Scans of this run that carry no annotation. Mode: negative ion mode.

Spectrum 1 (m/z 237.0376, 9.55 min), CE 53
58.996 : 79, 75.062 : 74, 76.953 : 96, 91.992 : 98, 143.047 : 100

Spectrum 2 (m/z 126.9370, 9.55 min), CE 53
52.099 : 11, 69.112 : 13, 71.699 : 12, 80.013 : 12, 82.947 : 100, 86.689 : 14

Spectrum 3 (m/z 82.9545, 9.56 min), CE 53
66.959 : 14, 72.894 : 2, 82.955 : 100

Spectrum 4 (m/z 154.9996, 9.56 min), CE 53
55.019 : 100, 62.952 : 25, 74.979 : 30, 80.017 : 30, 91.993 : 27, 155.001 : 35

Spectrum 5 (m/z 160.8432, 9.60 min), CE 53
51.064 : 1, 62.970 : 1, 88.005 : 1, 91.990 : 1, 91.996 : 1, 143.888 : 1, 155.944 : 1, 160.843 : 100

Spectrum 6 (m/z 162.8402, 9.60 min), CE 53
77.105 : 1, 104.340 : 1, 117.023 : 1, 162.841 : 100

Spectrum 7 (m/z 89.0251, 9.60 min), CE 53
51.421 : 2, 57.472 : 2, 71.014 : 3, 84.452 : 2, 89.025 : 100

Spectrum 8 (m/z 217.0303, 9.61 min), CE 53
69.944 : 73, 91.989 : 97, 91.993 : 100, 144.069 : 70

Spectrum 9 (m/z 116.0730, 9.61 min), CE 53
62.089 : 10, 91.992 : 24, 96.104 : 13, 116.073 : 100

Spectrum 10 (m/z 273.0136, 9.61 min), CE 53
59.692 : 74, 85.483 : 66, 91.989 : 86, 93.502 : 72, 115.928 : 67, 152.208 : 70, 214.326 : 74, 237.038 : 100

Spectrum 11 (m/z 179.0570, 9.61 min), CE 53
53.067 : 42, 59.014 : 100, 91.990 : 50, 163.126 : 48, 174.122 : 47

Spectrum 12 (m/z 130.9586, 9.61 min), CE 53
86.941 : 88, 91.992 : 96, 125.587 : 100

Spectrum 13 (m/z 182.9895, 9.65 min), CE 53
68.996 : 100, 112.987 : 24

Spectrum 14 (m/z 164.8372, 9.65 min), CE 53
75.092 : 5, 76.944 : 4, 77.935 : 4, 91.993 : 6, 164.837 : 100

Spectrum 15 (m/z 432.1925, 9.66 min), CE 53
59.042 : 35, 75.909 : 35, 87.057 : 42, 91.988 : 44, 91.993 : 93, 155.120 : 80, 238.827 : 39, 275.954 : 47, 303.882 : 41, 343.702 : 47, 432.193 : 100

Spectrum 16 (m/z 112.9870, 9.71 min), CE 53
68.996 : 100

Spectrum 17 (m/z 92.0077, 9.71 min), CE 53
59.012 : 84, 70.006 : 100, 79.776 : 91, 80.362 : 100

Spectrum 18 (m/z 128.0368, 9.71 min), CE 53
54.937 : 5, 85.075 : 6, 91.989 : 9, 119.955 : 7, 128.037 : 100

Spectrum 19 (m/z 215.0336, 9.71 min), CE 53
60.621 : 42, 71.634 : 45, 79.152 : 42, 86.674 : 50, 91.992 : 100, 95.022 : 46, 181.820 : 48

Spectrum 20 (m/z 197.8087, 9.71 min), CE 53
91.990 : 6, 160.844 : 36, 162.840 : 100, 197.809 : 53

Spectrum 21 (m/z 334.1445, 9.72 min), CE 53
58.996 : 53, 74.025 : 100, 87.057 : 64, 91.989 : 66, 91.994 : 56, 223.987 : 51, 334.145 : 88

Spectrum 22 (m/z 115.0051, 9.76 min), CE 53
51.085 : 43, 54.402 : 46, 57.838 : 51, 67.781 : 49, 71.014 : 100, 71.907 : 50

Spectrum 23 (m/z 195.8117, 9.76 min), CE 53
91.991 : 10, 146.932 : 5, 160.843 : 100, 195.812 : 31

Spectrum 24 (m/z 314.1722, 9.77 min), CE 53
58.944 : 36, 61.988 : 62, 91.989 : 59, 202.086 : 44, 250.881 : 46, 314.171 : 100

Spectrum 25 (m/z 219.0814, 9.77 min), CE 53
68.996 : 100, 87.054 : 8, 112.987 : 23, 154.949 : 18

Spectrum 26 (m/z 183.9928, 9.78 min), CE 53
68.996 : 100, 69.999 : 56, 91.992 : 27, 109.068 : 18, 113.990 : 26, 139.158 : 20, 170.053 : 18

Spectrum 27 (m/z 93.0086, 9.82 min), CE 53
61.651 : 36, 67.034 : 35, 68.711 : 38, 73.243 : 40, 74.625 : 40, 78.526 : 43, 88.628 : 41, 93.010 : 100

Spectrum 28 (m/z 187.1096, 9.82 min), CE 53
88.042 : 95, 100.961 : 41, 132.100 : 34, 146.119 : 37, 187.111 : 100

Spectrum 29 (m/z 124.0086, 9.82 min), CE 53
79.958 : 41, 80.966 : 100, 93.288 : 4, 124.009 : 13

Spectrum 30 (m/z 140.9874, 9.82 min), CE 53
56.776 : 32, 66.963 : 37, 73.595 : 34, 85.463 : 34, 91.991 : 100, 121.095 : 39

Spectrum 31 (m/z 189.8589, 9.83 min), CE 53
60.904 : 15, 61.988 : 100, 91.989 : 20, 91.994 : 27, 131.837 : 17, 143.866 : 57, 161.877 : 21

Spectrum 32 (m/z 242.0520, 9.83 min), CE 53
61.988 : 100

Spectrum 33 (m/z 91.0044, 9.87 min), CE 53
54.562 : 80, 77.242 : 100

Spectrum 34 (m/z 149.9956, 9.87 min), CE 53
63.963 : 100, 87.099 : 71, 103.055 : 66, 104.126 : 69, 149.995 : 86

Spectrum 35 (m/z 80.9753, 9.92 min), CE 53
74.606 : 100

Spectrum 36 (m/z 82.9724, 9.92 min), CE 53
62.081 : 12, 66.959 : 100

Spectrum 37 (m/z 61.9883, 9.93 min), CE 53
61.988 : 100

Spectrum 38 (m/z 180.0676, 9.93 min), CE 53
66.091 : 24, 72.009 : 47, 75.873 : 26, 91.993 : 47, 94.039 : 49, 120.055 : 94, 164.045 : 100

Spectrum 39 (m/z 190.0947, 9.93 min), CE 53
54.016 : 18, 87.863 : 23, 91.991 : 100, 99.056 : 34, 127.079 : 68, 146.942 : 23, 172.071 : 34, 181.827 : 21, 190.095 : 100

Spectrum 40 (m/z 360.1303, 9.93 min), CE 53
54.025 : 26, 65.004 : 26, 71.014 : 28, 72.009 : 37, 91.992 : 75, 119.052 : 69, 163.042 : 53, 180.068 : 100, 194.864 : 34, 224.790 : 33

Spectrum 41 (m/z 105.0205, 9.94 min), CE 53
59.014 : 48, 72.993 : 40, 75.009 : 23, 91.991 : 32, 105.021 : 100

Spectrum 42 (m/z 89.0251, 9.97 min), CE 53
66.910 : 2, 71.014 : 5, 80.911 : 2, 87.010 : 3, 89.025 : 100

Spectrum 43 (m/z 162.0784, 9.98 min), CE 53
58.813 : 59, 63.705 : 63, 64.368 : 59, 66.601 : 52, 68.517 : 52, 70.204 : 52, 89.953 : 59, 91.991 : 100, 113.211 : 73, 157.790 : 68

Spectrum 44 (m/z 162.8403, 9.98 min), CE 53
50.939 : 5, 57.302 : 6, 60.661 : 5, 76.580 : 5, 91.992 : 7, 109.567 : 6, 162.840 : 100

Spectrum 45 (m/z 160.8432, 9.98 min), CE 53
57.034 : 5, 72.029 : 6, 145.156 : 6, 160.844 : 100

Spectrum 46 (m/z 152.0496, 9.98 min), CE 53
90.280 : 28, 91.992 : 100, 96.013 : 25

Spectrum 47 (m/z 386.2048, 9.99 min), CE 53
58.030 : 18, 62.041 : 17, 91.991 : 48, 98.025 : 19, 129.105 : 52, 220.196 : 17, 228.172 : 17, 290.702 : 18, 386.206 : 100

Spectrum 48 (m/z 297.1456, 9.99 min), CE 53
53.905 : 32, 68.996 : 36, 72.009 : 59, 79.958 : 74, 93.036 : 48, 96.961 : 96, 163.042 : 86, 180.068 : 100

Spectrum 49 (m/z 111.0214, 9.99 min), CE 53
51.098 : 26, 61.791 : 25, 87.656 : 31, 108.030 : 29, 111.021 : 100

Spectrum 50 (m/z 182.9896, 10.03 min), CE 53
68.996 : 100, 112.987 : 24

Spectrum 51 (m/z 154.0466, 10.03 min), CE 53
66.373 : 47, 91.990 : 100, 103.223 : 57, 107.286 : 63, 129.206 : 52

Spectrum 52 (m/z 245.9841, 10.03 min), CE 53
61.988 : 100, 91.991 : 5, 136.982 : 5

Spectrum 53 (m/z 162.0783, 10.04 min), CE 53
51.090 : 47, 53.982 : 46, 57.401 : 56, 88.965 : 55, 91.992 : 100, 101.333 : 54, 109.283 : 56

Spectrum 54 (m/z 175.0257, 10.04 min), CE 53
59.014 : 23, 59.893 : 20, 71.073 : 24, 80.885 : 26, 87.010 : 100, 91.993 : 30, 127.029 : 24, 163.979 : 27

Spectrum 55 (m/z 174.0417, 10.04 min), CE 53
54.513 : 28, 80.521 : 34, 85.245 : 36, 86.025 : 100, 101.408 : 34, 101.418 : 34, 114.021 : 92

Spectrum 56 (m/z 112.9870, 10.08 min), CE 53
68.996 : 100, 112.987 : 4

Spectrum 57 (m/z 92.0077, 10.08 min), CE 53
50.699 : 80, 54.517 : 72, 62.554 : 94, 64.547 : 100, 76.056 : 82

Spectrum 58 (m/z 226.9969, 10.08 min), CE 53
71.014 : 79, 74.027 : 64, 87.010 : 77, 91.992 : 92, 112.989 : 100, 151.823 : 77

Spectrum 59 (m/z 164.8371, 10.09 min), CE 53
74.953 : 27, 91.989 : 36, 91.994 : 36, 136.097 : 27, 164.837 : 100

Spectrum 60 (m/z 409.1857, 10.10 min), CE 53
75.898 : 43, 84.880 : 40, 87.057 : 41, 88.116 : 39, 91.988 : 79, 91.993 : 100, 115.089 : 68, 272.768 : 52, 373.210 : 67

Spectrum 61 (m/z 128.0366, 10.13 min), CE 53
51.191 : 5, 54.469 : 4, 59.573 : 6, 63.642 : 5, 82.947 : 6, 91.994 : 6, 128.037 : 100

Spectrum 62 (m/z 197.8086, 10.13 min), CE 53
120.851 : 9, 160.844 : 35, 162.841 : 100, 197.809 : 30

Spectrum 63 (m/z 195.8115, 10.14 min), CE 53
56.996 : 17, 65.058 : 18, 73.945 : 20, 91.993 : 55, 113.071 : 18, 134.951 : 17, 137.871 : 21, 160.843 : 100, 195.813 : 33

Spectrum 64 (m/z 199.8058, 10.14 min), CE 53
56.007 : 17, 59.014 : 15, 91.992 : 38, 162.840 : 100, 164.838 : 55, 199.806 : 43

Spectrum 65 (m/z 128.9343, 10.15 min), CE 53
60.332 : 51, 74.168 : 52, 84.205 : 52, 84.944 : 100, 86.440 : 50, 91.989 : 71

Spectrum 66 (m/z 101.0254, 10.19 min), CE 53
57.035 : 61, 82.083 : 55, 91.992 : 100

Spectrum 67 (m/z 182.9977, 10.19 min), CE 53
68.996 : 100, 112.987 : 27

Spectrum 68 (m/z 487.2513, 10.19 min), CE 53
51.026 : 24, 91.993 : 36, 129.105 : 95, 186.127 : 56, 208.821 : 35, 487.253 : 100

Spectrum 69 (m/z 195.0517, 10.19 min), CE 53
59.014 : 100, 59.988 : 41, 67.088 : 44, 71.014 : 64

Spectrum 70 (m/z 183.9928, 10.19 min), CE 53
53.056 : 13, 65.037 : 14, 67.017 : 14, 68.996 : 100, 70.000 : 67, 113.991 : 31, 182.029 : 17

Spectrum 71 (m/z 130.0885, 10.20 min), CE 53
58.936 : 43, 62.071 : 42, 71.097 : 49, 88.041 : 59, 91.988 : 55, 91.993 : 100, 130.089 : 97

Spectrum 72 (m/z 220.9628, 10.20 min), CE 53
57.024 : 22, 57.409 : 22, 68.996 : 100, 89.529 : 24, 201.468 : 25

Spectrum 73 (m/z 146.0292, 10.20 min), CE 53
58.369 : 78, 65.986 : 77, 70.501 : 100, 81.328 : 88, 86.676 : 90

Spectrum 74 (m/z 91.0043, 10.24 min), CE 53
69.125 : 100

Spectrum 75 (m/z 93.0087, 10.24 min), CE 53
53.986 : 42, 59.009 : 51, 65.014 : 100, 93.010 : 85

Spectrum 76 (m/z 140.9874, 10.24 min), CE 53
50.565 : 26, 59.153 : 29, 62.813 : 35, 64.839 : 36, 91.993 : 100

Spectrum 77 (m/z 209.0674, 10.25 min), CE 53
50.790 : 40, 57.139 : 38, 61.200 : 39, 91.991 : 100, 102.821 : 39, 133.943 : 40, 165.592 : 44, 181.586 : 45

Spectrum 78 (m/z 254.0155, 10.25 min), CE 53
54.000 : 6, 61.988 : 100, 67.026 : 7, 75.001 : 6, 82.047 : 7, 91.989 : 10, 246.103 : 8

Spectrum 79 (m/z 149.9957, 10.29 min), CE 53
60.079 : 47, 78.913 : 50, 91.990 : 59, 149.996 : 100

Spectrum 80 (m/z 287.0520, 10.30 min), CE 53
55.717 : 15, 60.387 : 18, 71.402 : 19, 91.990 : 26, 111.021 : 100, 255.960 : 19, 267.429 : 20

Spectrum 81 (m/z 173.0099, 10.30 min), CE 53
55.078 : 45, 91.993 : 100, 112.990 : 94, 141.064 : 53

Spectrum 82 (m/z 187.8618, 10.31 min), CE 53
52.970 : 22, 61.989 : 100, 82.006 : 23, 91.992 : 39, 99.927 : 99, 141.870 : 36, 159.880 : 37

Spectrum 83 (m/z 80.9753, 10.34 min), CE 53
62.976 : 100, 63.992 : 100, 77.962 : 97

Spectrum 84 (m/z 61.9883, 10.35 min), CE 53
61.988 : 100

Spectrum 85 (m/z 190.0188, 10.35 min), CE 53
61.988 : 77, 68.051 : 82, 91.990 : 100, 112.042 : 73, 138.100 : 58

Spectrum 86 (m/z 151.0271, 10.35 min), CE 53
91.992 : 100, 108.022 : 37, 118.091 : 29, 133.155 : 29, 151.028 : 78

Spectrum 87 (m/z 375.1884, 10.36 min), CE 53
67.083 : 28, 73.041 : 89, 74.025 : 55, 83.025 : 44, 83.075 : 31, 111.893 : 29, 137.908 : 33, 169.099 : 36, 195.042 : 36, 375.191 : 100

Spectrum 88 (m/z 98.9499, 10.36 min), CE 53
62.908 : 4, 68.013 : 4, 82.955 : 20, 98.950 : 100

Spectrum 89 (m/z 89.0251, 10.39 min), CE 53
57.727 : 1, 57.732 : 2, 60.080 : 2, 71.014 : 3, 72.747 : 1, 85.459 : 2, 89.025 : 100

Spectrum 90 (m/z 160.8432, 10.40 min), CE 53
71.033 : 6, 80.066 : 6, 91.988 : 8, 91.993 : 9, 160.843 : 100

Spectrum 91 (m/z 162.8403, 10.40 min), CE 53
64.900 : 7, 68.132 : 8, 73.482 : 8, 104.651 : 10, 107.921 : 8, 162.840 : 100

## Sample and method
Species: Mus musculus
Instrument: Thermo Q Exactive Orbitrap
Study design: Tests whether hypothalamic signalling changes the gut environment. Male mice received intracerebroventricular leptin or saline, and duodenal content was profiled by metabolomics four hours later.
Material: duodenum intestinal content
Treatment: vehicle (saline)
Time: 4 h after injection
Sample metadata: sample source: Intestinal content; treatment group: Vehicle
Project: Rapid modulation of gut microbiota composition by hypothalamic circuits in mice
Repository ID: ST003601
